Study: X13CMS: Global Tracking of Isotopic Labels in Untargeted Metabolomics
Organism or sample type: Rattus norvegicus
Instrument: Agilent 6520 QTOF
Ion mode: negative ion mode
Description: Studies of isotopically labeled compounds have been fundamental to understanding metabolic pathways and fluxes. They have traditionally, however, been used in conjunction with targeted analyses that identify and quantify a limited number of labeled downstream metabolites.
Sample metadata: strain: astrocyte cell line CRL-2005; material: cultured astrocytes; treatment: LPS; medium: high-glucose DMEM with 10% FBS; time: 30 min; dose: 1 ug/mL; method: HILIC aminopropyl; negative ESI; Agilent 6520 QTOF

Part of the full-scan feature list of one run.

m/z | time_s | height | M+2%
781.073 | 1190 | 2.9e3 | -
291.205 | 1190 | 2.7e3 | -
535.072 | 1191 | 8.7e3 | -
344.986 | 1191 | 7.5e3 | -
626.924 | 1191 | 3.2e3 | -
677.026 | 1191 | 3.2e3 | -
307.007 | 1192 | 3.8e3 | -
537.071 | 1192 | 3.3e3 | -
723.118 | 1192 | 3.1e3 | -
792.927 | 1192 | 2.5e3 | -
759.019 | 1192 | 2.4e3 | -
752.977 | 1192 | 2.2e3 | -
559.116 | 1193 | 7.9e3 | -
641.118 | 1193 | 4.5e3 | -
675.026 | 1193 | 4.2e3 | -
699.073 | 1193 | 4.1e3 | -
652.982 | 1193 | 3.5e3 | -
703.119 | 1193 | 2.8e3 | -
942.973 | 1193 | 2.3e3 | -
777.025 | 1193 | 2.3e3 | -
128.037 | 1194 | 8.2e3 | -
369.021 | 1194 | 7.5e3 | -
724.816 | 1194 | 3.4e3 | -
229.063 | 1194 | 2.6e3 | -
835.839 | 1194 | 2.4e3 | -
314.113 | 1195 | 7.7e3 | -
593.028 | 1195 | 5.8e3 | -
568.978 | 1195 | 5.0e3 | -
513.025 | 1195 | 4.8e3 | -
757.024 | 1195 | 3.0e3 | -
645.163 | 1195 | 2.9e3 | -
619.069 | 1195 | 2.7e3 | -
396.115 | 1195 | 2.5e3 | -
761.067 | 1195 | 2.4e3 | -
854.929 | 1195 | 2.4e3 | -
511.026 | 1196 | 8.2e3 | -
998.946 | 1196 | 4.3e3 | 99
368.026 | 1196 | 3.0e3 | -
1060.884 | 1196 | 2.9e3 | -
860.884 | 1196 | 2.9e3 | -
1002.885 | 1196 | 2.4e3 | -
765.120 | 1196 | 2.3e3 | -
796.981 | 1196 | 2.3e3 | -
287.019 | 1197 | 8.3e3 | -
539.117 | 1197 | 6.5e3 | 42
570.983 | 1197 | 4.5e3 | -
621.118 | 1197 | 3.4e3 | -
688.905 | 1197 | 2.8e3 | -
938.975 | 1197 | 2.5e3 | -
914.920 | 1197 | 2.4e3 | -
291.128 | 1198 | 7.6e3 | -
597.074 | 1198 | 6.2e3 | 70
481.159 | 1198 | 5.6e3 | -
998.954 | 1198 | 4.5e3 | -
595.027 | 1198 | 3.8e3 | -
563.161 | 1198 | 3.7e3 | -
942.982 | 1198 | 2.8e3 | -
801.917 | 1198 | 2.8e3 | -
996.950 | 1198 | 2.7e3 | -
973.885 | 1198 | 2.4e3 | -
739.021 | 1198 | 2.3e3 | -
630.939 | 1198 | 2.2e3 | -
727.167 | 1198 | 2.2e3 | -
655.031 | 1199 | 6.3e3 | -
617.074 | 1199 | 6.1e3 | -
650.978 | 1199 | 4.0e3 | -
1116.868 | 1199 | 3.6e3 | -
886.886 | 1199 | 3.3e3 | -
679.070 | 1199 | 3.3e3 | -
659.026 | 1199 | 2.9e3 | -
919.837 | 1199 | 2.7e3 | -
1118.859 | 1199 | 2.6e3 | -
996.940 | 1199 | 2.6e3 | -
723.815 | 1199 | 2.4e3 | -
856.950 | 1199 | 2.3e3 | -
373.066 | 1200 | 8.6e3 | -
830.905 | 1200 | 8.3e3 | 101
774.939 | 1200 | 6.3e3 | -
828.907 | 1200 | 4.4e3 | -
716.970 | 1200 | 4.0e3 | -
628.939 | 1200 | 3.7e3 | -
834.872 | 1200 | 3.6e3 | -
773.943 | 1200 | 3.2e3 | -
861.870 | 1200 | 2.8e3 | -
859.885 | 1200 | 2.5e3 | -
737.014 | 1200 | 2.5e3 | -
1174.828 | 1200 | 2.5e3 | -
229.060 | 1200 | 2.4e3 | -
715.977 | 1200 | 2.3e3 | -
478.117 | 1200 | 2.2e3 | -
744.847 | 1200 | 2.2e3 | -
657.030 | 1201 | 6.5e3 | -
660.855 | 1201 | 5.5e3 | -
712.985 | 1201 | 5.4e3 | -
770.942 | 1201 | 5.3e3 | -
490.979 | 1201 | 4.6e3 | -
1056.912 | 1201 | 4.4e3 | 97
716.977 | 1201 | 4.0e3 | -
285.095 | 1201 | 4.0e3 | -
940.992 | 1201 | 3.9e3 | -
372.072 | 1201 | 3.6e3 | -
225.004 | 1201 | 3.6e3 | -
883.036 | 1201 | 3.3e3 | -
805.844 | 1201 | 3.3e3 | -
1114.870 | 1201 | 3.2e3 | -
723.807 | 1201 | 3.0e3 | -
918.839 | 1201 | 2.9e3 | -
686.894 | 1201 | 2.8e3 | -
1054.910 | 1201 | 2.4e3 | -
714.990 | 1202 | 7.3e3 | -
948.820 | 1202 | 6.9e3 | -
167.043 | 1202 | 5.3e3 | -
724.806 | 1202 | 4.7e3 | -
206.019 | 1202 | 4.2e3 | -
746.873 | 1202 | 4.0e3 | -
889.863 | 1202 | 3.8e3 | -
747.880 | 1202 | 3.3e3 | -
718.889 | 1202 | 3.2e3 | -
109.040 | 1202 | 2.8e3 | -
803.894 | 1202 | 2.4e3 | -
1172.831 | 1202 | 2.2e3 | -
772.947 | 1203 | 8.8e3 | -
890.860 | 1203 | 7.3e3 | -
182.040 | 1203 | 4.5e3 | -
101.071 | 1203 | 4.4e3 | -
734.979 | 1203 | 3.2e3 | -
891.851 | 1203 | 3.1e3 | -
947.827 | 1203 | 3.0e3 | -
775.856 | 1203 | 3.0e3 | -
748.874 | 1203 | 2.9e3 | -
833.869 | 1203 | 2.9e3 | -
835.820 | 1203 | 2.7e3 | -
717.898 | 1203 | 2.6e3 | -
1066.735 | 1203 | 2.6e3 | -
550.936 | 1203 | 2.5e3 | -
1176.819 | 1203 | 2.2e3 | -
602.898 | 1204 | 8.1e3 | -
892.850 | 1204 | 4.2e3 | -
1004.792 | 1204 | 3.6e3 | -
608.893 | 1204 | 3.5e3 | -
864.796 | 1204 | 2.6e3 | -
433.021 | 1204 | 2.4e3 | -
732.967 | 1204 | 2.3e3 | -
944.869 | 1204 | 2.3e3 | -
862.817 | 1204 | 2.2e3 | -
662.855 | 1204 | 1.0e4 | 84
376.892 | 1204 | 1.0e4 | -
888.865 | 1204 | 7.2e3 | -
322.932 | 1204 | 6.5e3 | -
1006.779 | 1204 | 5.3e3 | 77
666.846 | 1204 | 4.0e3 | -
804.833 | 1204 | 3.1e3 | -
547.943 | 1204 | 2.4e3 | -
606.895 | 1205 | 8.2e3 | -
344.982 | 1205 | 7.9e3 | -
720.815 | 1205 | 7.8e3 | -
548.937 | 1205 | 7.7e3 | -
946.825 | 1205 | 5.6e3 | -
950.815 | 1205 | 4.8e3 | -
718.815 | 1205 | 3.8e3 | -
1064.740 | 1205 | 3.2e3 | -
806.833 | 1205 | 3.1e3 | -
750.803 | 1205 | 3.0e3 | -
693.829 | 1205 | 2.7e3 | -
863.811 | 1205 | 2.6e3 | -
780.770 | 1206 | 7.8e3 | -
778.777 | 1206 | 6.7e3 | -
484.940 | 1206 | 4.6e3 | -
777.853 | 1206 | 3.0e3 | -
886.868 | 1207 | 3.0e3 | -
691.838 | 1207 | 2.4e3 | -
722.811 | 1208 | 8.4e3 | -
838.729 | 1208 | 7.4e3 | -
894.724 | 1208 | 3.1e3 | -
751.788 | 1208 | 3.0e3 | -
842.697 | 1208 | 2.9e3 | -
809.751 | 1208 | 2.8e3 | -
1010.760 | 1208 | 2.5e3 | -
864.786 | 1208 | 2.4e3 | -
837.759 | 1208 | 2.2e3 | -
622.884 | 1208 | 2.2e3 | -
380.890 | 1209 | 6.8e3 | -
782.764 | 1209 | 5.0e3 | -
721.814 | 1209 | 3.8e3 | -
954.649 | 1209 | 3.1e3 | 102
692.834 | 1209 | 3.0e3 | -
636.771 | 1209 | 2.4e3 | -
400.933 | 1210 | 6.1e3 | -
898.680 | 1210 | 4.5e3 | -
264.972 | 1210 | 4.3e3 | -
839.721 | 1210 | 2.6e3 | -
402.939 | 1211 | 6.4e3 | -
779.773 | 1211 | 3.2e3 | -
576.800 | 1211 | 2.4e3 | -
749.793 | 1211 | 2.3e3 | -
840.722 | 1212 | 6.0e3 | -
836.739 | 1212 | 5.3e3 | -
750.789 | 1212 | 2.6e3 | -
1018.554 | 1212 | 2.4e3 | -
813.664 | 1212 | 2.2e3 | -
